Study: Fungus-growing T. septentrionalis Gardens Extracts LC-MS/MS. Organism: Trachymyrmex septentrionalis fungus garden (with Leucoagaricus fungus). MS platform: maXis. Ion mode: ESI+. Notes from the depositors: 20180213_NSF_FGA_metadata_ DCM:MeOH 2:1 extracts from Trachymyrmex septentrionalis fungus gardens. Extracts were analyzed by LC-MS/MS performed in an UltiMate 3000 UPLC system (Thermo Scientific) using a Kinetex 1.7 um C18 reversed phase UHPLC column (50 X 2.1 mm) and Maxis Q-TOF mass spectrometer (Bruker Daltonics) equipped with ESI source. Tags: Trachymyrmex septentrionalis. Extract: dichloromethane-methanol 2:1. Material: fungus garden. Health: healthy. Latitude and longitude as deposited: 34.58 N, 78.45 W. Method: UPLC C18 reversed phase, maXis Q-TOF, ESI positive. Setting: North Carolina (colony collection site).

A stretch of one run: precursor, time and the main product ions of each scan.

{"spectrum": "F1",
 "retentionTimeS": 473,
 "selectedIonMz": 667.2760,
 "productMz": [517.2206, 549.2411, 551.2482, 593.2273, 606.4532, 608.2448, 622.0276, 635.2435, 636.2523, 637.3854, 663.4205, 664.4579, 665.3002, 667.2768],
 "rel": [65, 100, 28, 39, 31, 40, 65, 51, 63, 34, 28, 33, 27, 55]}

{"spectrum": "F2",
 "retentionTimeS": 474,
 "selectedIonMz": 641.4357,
 "productMz": [466.2262, 508.2828, 535.2693, 536.2774, 552.2690, 553.2739, 561.2487, 579.2589, 580.2697, 595.2852, 621.2645, 622.2711, 639.2783, 641.4359],
 "rel": [4, 4, 17, 6, 28, 12, 9, 19, 12, 6, 16, 7, 100, 22]}

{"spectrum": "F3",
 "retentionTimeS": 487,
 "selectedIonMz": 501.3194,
 "productMz": [149.0608, 163.1113, 165.1642, 184.0833, 202.1055, 215.1784, 254.1891, 257.2193, 271.1300, 283.1842, 303.1795, 499.2704, 499.3358, 501.3194],
 "rel": [8, 13, 6, 8, 6, 6, 7, 6, 24, 6, 6, 6, 12, 100]}

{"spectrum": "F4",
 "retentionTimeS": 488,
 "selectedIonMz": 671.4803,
 "productMz": [99.0862, 104.1047, 167.1020, 181.1008, 200.1510, 229.1343, 249.1169, 319.2106, 365.2316, 375.2413, 391.1493, 586.2298, 669.3799, 671.4838],
 "rel": [8, 8, 13, 8, 8, 13, 8, 8, 17, 14, 10, 8, 8, 100]}

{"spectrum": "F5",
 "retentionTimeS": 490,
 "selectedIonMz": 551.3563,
 "productMz": [139.0743, 167.0696, 185.0807, 186.0807, 306.1755, 379.2128, 380.2170, 437.2188, 439.2264, 440.2313, 491.3330, 492.3380, 549.3335, 551.3550],
 "rel": [21, 32, 37, 9, 4, 9, 5, 11, 14, 5, 31, 10, 9, 100]}

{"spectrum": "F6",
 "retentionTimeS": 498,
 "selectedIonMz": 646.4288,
 "productMz": [145.0593, 207.1404, 234.1483, 235.1559, 262.1441, 280.1541, 281.1527, 362.1528, 474.2857, 475.2874, 534.3010, 586.4052, 587.4142, 646.4269],
 "rel": [3, 4, 11, 5, 7, 12, 3, 5, 8, 4, 13, 21, 7, 100]}

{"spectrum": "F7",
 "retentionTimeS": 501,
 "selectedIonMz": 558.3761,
 "productMz": [163.1109, 190.1235, 197.0788, 208.1325, 236.1270, 237.1326, 254.1359, 305.1671, 334.1219, 388.2380, 446.2437, 448.2621, 500.3632, 501.3752],
 "rel": [31, 36, 19, 39, 88, 19, 58, 32, 34, 67, 51, 67, 100, 32]}

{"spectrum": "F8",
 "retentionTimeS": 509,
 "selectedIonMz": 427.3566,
 "productMz": [97.0992, 107.0495, 121.0693, 135.1155, 145.1082, 147.1150, 157.1011, 175.1148, 179.0004, 197.0173, 229.1700, 269.1884, 409.3452, 427.3511],
 "rel": [10, 9, 11, 13, 11, 11, 13, 20, 11, 12, 10, 14, 19, 100]}

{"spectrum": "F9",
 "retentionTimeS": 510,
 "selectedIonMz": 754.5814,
 "productMz": [95.0903, 105.0726, 184.0719, 193.1899, 245.2230, 257.2238, 274.2525, 275.2372, 276.2372, 292.2618, 556.5184, 574.5182, 613.5161, 751.4597],
 "rel": [20, 31, 100, 28, 38, 25, 83, 76, 19, 51, 33, 29, 23, 22]}

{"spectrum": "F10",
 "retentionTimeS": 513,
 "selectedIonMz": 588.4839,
 "productMz": [136.0741, 137.0585, 154.0859, 155.0728, 156.0991, 168.1009, 172.0917, 186.1107, 190.1075, 204.1224, 538.4417, 556.4642, 570.4702, 571.4858],
 "rel": [35, 100, 100, 36, 71, 99, 37, 96, 42, 46, 65, 38, 96, 26]}

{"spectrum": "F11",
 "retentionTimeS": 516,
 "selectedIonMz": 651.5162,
 "productMz": [174.0954, 208.0525, 216.1443, 335.2557, 339.2503, 340.2464, 367.2894, 426.2076, 492.3466, 539.3359, 579.2665, 649.4556, 649.4934, 651.5151],
 "rel": [1, 3, 1, 11, 17, 3, 1, 1, 2, 2, 2, 1, 2, 100]}

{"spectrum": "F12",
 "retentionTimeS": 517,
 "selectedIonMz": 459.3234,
 "productMz": [107.0844, 127.0406, 133.0930, 143.0816, 145.1048, 175.1096, 183.0657, 189.0531, 205.1244, 221.2258, 249.2186, 303.2690, 445.3473, 459.3296],
 "rel": [9, 7, 6, 12, 7, 6, 9, 7, 8, 14, 6, 8, 7, 100]}
